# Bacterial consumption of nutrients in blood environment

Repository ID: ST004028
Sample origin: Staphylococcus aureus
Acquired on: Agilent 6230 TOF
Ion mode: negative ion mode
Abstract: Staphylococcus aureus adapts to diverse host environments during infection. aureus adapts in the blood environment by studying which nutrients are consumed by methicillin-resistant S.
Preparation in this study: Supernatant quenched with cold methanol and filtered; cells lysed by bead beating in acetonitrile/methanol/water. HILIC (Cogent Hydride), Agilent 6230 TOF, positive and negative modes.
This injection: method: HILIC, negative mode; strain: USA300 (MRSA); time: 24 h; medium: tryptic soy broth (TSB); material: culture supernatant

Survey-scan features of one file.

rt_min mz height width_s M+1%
11.58 230.075 2.9e4 7 -
11.58 203.056 2.7e4 8 -
11.58 213.084 2.7e4 13 -
11.58 275.055 2.2e4 7 -
11.58 416.248 1.9e4 12 28
11.58 299.168 1.9e4 8 -
11.58 658.360 1.8e4 12 -
11.58 267.057 1.8e4 11 -
11.58 177.086 1.6e4 15 -
11.58 343.043 1.6e4 7 -
11.58 615.328 1.5e4 15 -
11.58 628.350 1.4e4 12 53
11.58 316.204 1.3e4 10 -
11.58 441.204 9.3e3 17 -
11.58 297.110 9.3e3 5 -
11.58 205.054 8.9e3 7 -
11.58 601.286 8.5e3 9 -
11.58 715.376 7.8e3 10 -
11.58 605.255 7.6e3 5 -
11.58 357.140 7.4e3 15 -
11.58 470.258 7.3e3 4 -
11.58 725.389 7.3e3 4 -
11.58 351.085 7.2e3 27 -
11.58 321.166 7.1e3 5 -
11.58 754.334 6.1e3 5 -
11.58 467.170 5.3e3 4 -
11.58 950.396 5.3e3 4 -
11.58 560.306 5.2e3 6 -
11.60 397.184 2.2e4 7 -
11.60 661.286 1.6e4 5 -
11.60 167.058 1.4e4 9 -
11.60 242.942 1.1e4 8 -
11.60 120.037 9.7e3 21 -
11.60 636.405 9.2e3 19 -
11.60 471.213 8.1e3 7 -
11.60 497.303 7.4e3 15 -
11.60 511.130 7.0e3 4 -
11.60 164.931 6.9e3 4 -
11.60 499.169 6.7e3 9 -
11.60 121.943 6.1e3 6 -
11.61 322.068 4.2e4 15 12
11.61 421.223 3.6e4 7 -
11.61 832.423 3.2e4 8 51
11.61 351.179 2.1e4 18 -
11.61 119.946 1.6e4 11 -
11.61 347.161 1.4e4 8 -
11.61 492.258 1.1e4 12 -
11.61 129.975 1.1e4 14 -
11.61 443.263 9.4e3 16 -
11.61 498.201 8.9e3 4 -
11.61 672.345 7.0e3 5 -
11.61 583.298 6.5e3 9 -
11.61 533.273 6.0e3 7 -
11.61 673.367 5.9e3 8 -
11.61 169.056 5.9e3 8 -
11.61 565.253 5.7e3 7 -
11.63 337.163 4.3e4 11 21
11.63 372.223 2.9e4 13 -
11.63 293.137 2.6e4 13 -
11.63 407.216 2.3e4 11 -
11.63 402.233 2.3e4 12 28
11.63 683.404 2.1e4 10 -
11.63 415.182 2.0e4 12 -
11.63 386.239 2.0e4 10 22
11.63 477.255 1.7e4 10 -
11.63 442.264 1.4e4 10 -
11.63 201.123 1.4e4 12 -
11.63 474.242 1.3e4 7 -
11.63 443.128 1.1e4 19 -
11.63 618.329 1.1e4 13 -
11.63 496.246 1.1e4 11 -
11.63 566.290 9.6e3 10 -
11.63 475.237 9.2e3 14 -
11.63 319.064 9.1e3 11 -
11.63 775.331 8.5e3 7 -
11.63 514.271 8.3e3 8 -
11.63 316.947 7.8e3 15 -
11.63 694.322 6.6e3 15 -
11.63 393.175 6.4e3 11 -
11.63 653.384 5.9e3 11 -
11.63 700.330 5.8e3 10 -
11.64 507.264 2.8e4 8 -
11.64 517.282 2.5e4 13 -
11.64 422.217 2.0e4 13 -
11.64 586.353 1.7e4 9 -
11.64 575.297 1.4e4 4 -
11.64 460.228 1.2e4 7 -
11.64 468.221 1.1e4 14 -
11.64 539.275 1.1e4 11 -
11.64 552.279 9.7e3 13 -
11.64 329.114 9.6e3 11 -
11.64 553.281 8.4e3 4 -
11.64 596.371 8.0e3 13 -
11.64 218.961 8.0e3 16 -
11.64 362.134 7.1e3 12 -
11.64 348.170 6.7e3 8 -
11.64 403.162 6.6e3 10 -
11.64 455.219 6.6e3 7 -
11.64 690.315 6.2e3 7 -
11.64 135.028 5.9e3 34 -
